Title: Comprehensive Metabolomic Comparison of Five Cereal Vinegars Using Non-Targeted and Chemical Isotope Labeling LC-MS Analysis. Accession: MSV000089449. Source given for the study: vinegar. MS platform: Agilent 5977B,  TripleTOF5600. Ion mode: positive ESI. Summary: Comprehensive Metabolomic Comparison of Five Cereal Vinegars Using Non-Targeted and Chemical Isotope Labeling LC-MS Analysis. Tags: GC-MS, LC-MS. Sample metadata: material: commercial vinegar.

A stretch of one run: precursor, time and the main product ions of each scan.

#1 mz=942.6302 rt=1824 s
#m/z	rel_int
73.0654	8
75.0422	5
131.0638	6
147.0993	7
147.1071	13
203.1291	20
247.2018	25
295.1714	18
367.2358	13
743.4976	5
925.5588	5
925.5854	86
925.6207	17
925.6482	100

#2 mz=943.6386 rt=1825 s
#m/z	rel_int
292.2354	3
295.1800	3
486.3394	4
542.3802	6
542.4147	4
926.5427	5
926.5678	40
926.6171	84
943.6360	100

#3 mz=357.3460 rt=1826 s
#m/z	rel_int
57.0762	5
73.0507	5
115.0394	16
208.9892	5
269.0013	6
275.0284	9
296.2916	100
329.0894	10

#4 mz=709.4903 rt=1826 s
#m/z	rel_int
57.0374	6
57.0711	3
75.0439	7
101.0626	8
149.0827	38
165.0916	5
221.1441	19
227.1302	23
247.2083	8
271.1396	4
271.1623	14
271.1686	4
272.1650	9
291.2291	7
327.1798	22
336.2529	7
525.3820	3
526.3599	6
526.3710	17
526.4021	12
692.4066	4
692.4471	100
692.4796	29
709.4993	38

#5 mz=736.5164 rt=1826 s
#m/z	rel_int
149.0726	5
149.0821	17
221.1380	12
691.4488	11
736.5189	100

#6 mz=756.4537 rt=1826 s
#m/z	rel_int
101.0635	4
127.1471	5
271.1384	6
291.2183	20
327.1862	17
397.2904	12
647.3735	100
647.4219	9
756.4620	66

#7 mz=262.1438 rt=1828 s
#m/z	rel_int
55.9370	6
84.9611	8
145.0581	15
146.0496	7
158.0610	10
187.0900	11
187.1028	11
203.1194	12
203.1375	4
232.0976	13
246.1074	100
247.1160	39

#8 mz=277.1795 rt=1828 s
#m/z	rel_int
57.0716	4
149.0978	4
157.1005	5
168.0863	5
177.0861	5
179.1064	31
217.1527	19
219.1355	12
235.1715	100
277.1766	39

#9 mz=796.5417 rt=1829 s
#m/z	rel_int
221.1407	13
359.2135	3
779.4893	35
779.5193	100
796.5493	61

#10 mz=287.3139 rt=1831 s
#m/z	rel_int
55.0623	2
55.9360	2
56.9640	8
57.0756	6
71.0896	9
72.0885	18
76.9320	21
84.9595	15
84.9666	5
111.1171	3
113.0602	6
130.8867	12
152.9820	3
171.8424	27
176.8578	7
185.8793	18
196.8479	15
204.8023	11
204.8808	36
204.8973	11
209.8724	11
217.8764	31
229.0947	4
287.3149	100

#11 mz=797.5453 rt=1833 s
#m/z	rel_int
57.0364	4
75.0465	4
89.0662	5
131.0714	8
133.0877	4
149.0783	16
149.0969	5
209.1217	4
221.1239	4
221.1425	10
222.1251	6
247.2059	8
321.2562	7
485.3444	22
486.3460	22
780.4546	17
780.4932	18
780.5242	100

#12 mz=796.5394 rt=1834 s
#m/z	rel_int
101.0604	3
131.0696	2
133.0827	2
149.0780	10
165.0903	5
221.1395	14
247.2044	5
291.2231	5
359.2191	4
415.2411	5
485.3465	16
485.3689	6
541.3635	7
541.3931	2
613.4405	4
779.5061	61
796.5371	100

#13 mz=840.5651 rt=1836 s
#m/z	rel_int
119.0729	3
131.0719	4
149.0794	8
221.1397	6
585.3888	6
823.5126	10
823.5491	55
840.5530	100

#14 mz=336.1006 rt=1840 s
#m/z	rel_int
105.0711	4
128.0597	49
161.1017	20
203.1379	100
245.0643	29
275.0721	53
277.0896	20
303.0705	55
307.0607	28
321.0721	95

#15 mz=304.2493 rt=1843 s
#m/z	rel_int
55.9350	5
58.0675	44
72.9406	71
91.0557	100
113.0662	14
128.8723	44
144.8642	23
212.2322	98
212.2474	56

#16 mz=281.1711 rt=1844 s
#m/z	rel_int
65.0382	22
81.0686	12
84.9625	10
149.0226	67
149.9072	17
150.0261	59
150.0524	17
151.0278	100
162.9669	18
179.0002	14
191.0024	14
207.0301	15
248.9847	56
265.0347	22
281.1697	72

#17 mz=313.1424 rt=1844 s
#m/z	rel_int
65.0434	6
91.0550	100
105.0732	6
109.0670	6
149.0234	76
156.8932	17
161.1339	7
230.8819	33
295.0201	5

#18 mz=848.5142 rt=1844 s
#m/z	rel_int
89.0616	3
105.0722	6
133.0849	10
147.0748	7
831.5098	10
831.5505	3
848.5244	100

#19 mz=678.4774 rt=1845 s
#m/z	rel_int
73.0653	5
101.0553	3
147.1006	64
165.0846	15
315.1758	54
661.4422	100
661.4762	32
678.4697	77

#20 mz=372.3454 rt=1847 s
#m/z	rel_int
73.0487	47
74.0502	14
81.0698	3
111.0508	7
129.0502	6
153.1574	9
206.9965	10
223.9387	5
248.9870	8
249.9762	6
250.9647	8
250.9747	36
251.9641	26
251.9723	50
266.0201	24
266.9964	67
267.9986	100
281.0323	26
282.0461	34
286.0130	6
354.3329	10
356.0669	84

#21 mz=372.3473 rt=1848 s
#m/z	rel_int
73.0471	26
73.0558	4
74.0464	15
129.0559	7
133.0100	4
149.0415	9
206.9853	10
222.9367	15
249.9934	20
250.9687	16
251.9693	48
266.0090	5
266.0309	5
266.9922	16
267.0044	5
267.9993	100
281.0515	13
282.0441	24
282.0620	4
337.3237	8
340.0417	6
356.0531	8
356.0762	41
372.3525	6

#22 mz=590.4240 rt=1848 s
#m/z	rel_int
73.0670	24
147.1029	100
203.1264	6
227.1353	37
247.2066	5
291.2248	10
291.2422	7
481.3476	22
573.4025	54
590.4240	38

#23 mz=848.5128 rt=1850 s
#m/z	rel_int
89.0573	17
177.1170	39
251.1476	9
313.1818	28
727.4073	100
831.4906	45
831.5182	11

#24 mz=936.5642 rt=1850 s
#m/z	rel_int
133.0812	1
225.1266	7
919.5197	12
936.5706	100

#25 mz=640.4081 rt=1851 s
#m/z	rel_int
554.2887	3
640.4070	100

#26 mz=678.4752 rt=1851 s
#m/z	rel_int
73.0682	5
101.0595	5
147.1021	38
221.1534	5
271.1669	4
291.2324	5
315.1754	7
335.2483	6
371.1920	6
441.3319	23
497.3596	9
569.4089	24
661.4407	100

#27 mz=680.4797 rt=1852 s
#m/z	rel_int
149.0979	5
663.4508	100
680.4842	26

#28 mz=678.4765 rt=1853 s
#m/z	rel_int
73.0677	6
147.1010	58
247.2083	20
271.1628	6
291.2231	6
315.1843	33
335.2703	3
441.3061	7
661.4474	97
661.4747	34
678.4702	100

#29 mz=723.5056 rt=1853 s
#m/z	rel_int
73.0647	1
147.1026	16
292.2379	5
486.3676	28
706.4927	30
723.5104	100

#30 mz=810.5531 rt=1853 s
#m/z	rel_int
810.4016	12
810.4348	100
810.4823	42
810.5431	75
810.6036	4

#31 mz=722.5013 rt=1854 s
#m/z	rel_int
73.0689	3
101.0627	4
131.0703	3
147.1013	16
165.0903	2
261.2200	2
291.2306	7
441.3110	2
485.3353	11
705.4860	27
705.5059	21
722.5089	100

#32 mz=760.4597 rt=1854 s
#m/z	rel_int
89.0650	3
105.0680	2
131.0791	1
147.0784	8
165.0894	1
177.1124	5
209.1333	3
223.1056	4
225.1195	6
225.1332	1
281.0541	4
313.1684	3
373.2236	9
417.0311	2
429.0873	4
639.3616	4
743.4211	3
743.4440	19
760.4556	100

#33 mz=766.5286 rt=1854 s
#m/z	rel_int
71.0856	4
75.0468	4
85.1038	6
87.0475	5
147.1005	20
529.3316	8
529.3820	12
749.5001	31
749.5320	19
766.5278	100

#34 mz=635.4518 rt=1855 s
#m/z	rel_int
73.0681	19
101.0647	6
122.0696	4
147.1007	46
148.1091	31
165.0930	6
271.1599	4
272.1585	18
336.2673	6
398.2884	21
525.3725	3
526.4065	42
618.4238	100
635.4537	59

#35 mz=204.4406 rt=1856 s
#m/z	rel_int
55.9407	8
56.9443	12
71.9322	9
77.0354	5
81.0711	19
84.9514	10
131.0539	18
131.0741	12
149.0247	39
174.0892	35
188.0996	86
188.1111	82
189.1076	100

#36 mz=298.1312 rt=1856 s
#m/z	rel_int
56.9669	4
57.0716	6
74.0467	8
111.0107	8
113.9608	4
147.9816	11
155.9964	9
160.9807	7
160.9919	29
192.0018	22
204.9660	8
204.9828	8
206.0225	4
207.0291	13
215.8869	8
217.0601	9
220.9615	8
249.9861	80
261.0445	21
266.0083	25
266.0233	31
282.0477	100

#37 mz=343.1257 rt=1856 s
#m/z	rel_int
57.0721	17
101.0231	33
121.0251	5
141.0173	5
149.0207	100
160.9933	6
169.0099	12
212.9813	20
212.9953	39
278.9226	8
301.1492	32
302.1326	25
302.1449	12

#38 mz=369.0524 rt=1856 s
#m/z	rel_int
115.0845	5
121.0212	4
139.0117	3
149.0197	18
149.0291	3
151.0102	30
165.0692	3
166.9329	10
194.9991	5
210.9810	5
211.0001	6
238.9088	6
238.9934	100
257.0069	15
301.1517	3

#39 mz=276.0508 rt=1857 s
#m/z	rel_int
57.9358	13
91.0531	5
122.9716	41
150.9693	49
178.9577	15
178.9684	100
206.9618	62
206.9783	17
219.9898	34

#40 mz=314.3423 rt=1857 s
#m/z	rel_int
57.0722	4
81.0724	9
200.8561	29
265.0244	25
279.2220	9
281.0496	86
314.3417	100

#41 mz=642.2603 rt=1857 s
#m/z	rel_int
80.9422	4
261.0370	100
301.1308	26
363.1223	49
364.0970	19

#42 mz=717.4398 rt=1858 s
#m/z	rel_int
69.0373	1
89.0594	1
89.0641	1
105.0684	4
106.0749	2
121.0632	2
131.0887	2
133.0904	4
225.1289	7
226.1345	2
251.1581	2
269.1500	2
270.1625	3
373.2261	2
374.2115	4
374.2348	2
469.1262	2
492.2721	2
595.3336	8
596.3162	7
596.3557	14
643.2540	1
674.2505	3
698.1611	5
700.3607	1
700.4016	35
700.4335	6
717.4359	100

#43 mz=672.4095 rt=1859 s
#m/z	rel_int
89.0618	10
105.0680	16
121.0640	20
131.0875	6
133.0840	15
133.1062	6
225.1114	8
225.1215	16
235.1333	11
313.1781	9
507.2881	8
551.2946	19
551.3247	56
655.3540	9
655.3817	100
655.4058	9
672.4106	39

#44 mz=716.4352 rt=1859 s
#m/z	rel_int
79.0564	10
103.0513	12
105.0703	27
133.0813	13
225.1273	28
359.2005	21
373.2191	7
595.3416	74
699.3907	30
699.4283	100

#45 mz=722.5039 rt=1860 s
#m/z	rel_int
73.0678	4
101.0609	3
147.1024	18
247.1973	2
259.2096	4
485.3289	23
613.4136	4
705.4761	76
720.2031	8
722.5013	100

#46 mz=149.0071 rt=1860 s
#m/z	rel_int
65.0405	100
75.0216	4
80.0281	4
93.0340	22
121.0286	32

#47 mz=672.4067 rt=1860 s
#m/z	rel_int
89.0610	24
105.0730	24
121.0686	8
133.0805	13
133.0943	13
147.0860	8
177.1049	6
177.1181	9
225.1271	30
251.1421	11
267.1459	7
269.1447	22
447.2481	14
447.2765	19
463.2792	14
551.3100	43
551.3473	16
655.3502	17
655.3705	17
655.3896	100

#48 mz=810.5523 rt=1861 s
#m/z	rel_int
73.0642	8
147.1006	50
247.1996	29
523.4706	21
793.4831	39
793.5168	80
793.5383	100

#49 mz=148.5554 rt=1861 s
#m/z	rel_int
51.0261	4
53.0050	10
59.9329	5
65.0403	100
72.9417	4
80.0262	4
92.0237	4
93.0286	5
121.0278	29

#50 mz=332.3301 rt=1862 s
#m/z	rel_int
58.0687	11
91.0543	42
93.0653	3
240.2640	20
332.3271	100

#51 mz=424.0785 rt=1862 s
#m/z	rel_int
105.0360	7
121.0264	7
131.9628	10
149.0215	82
149.9735	17
160.9630	9
204.9596	10
206.9744	6
208.9995	7
218.0480	7
221.9614	100
248.9449	14
278.0298	47
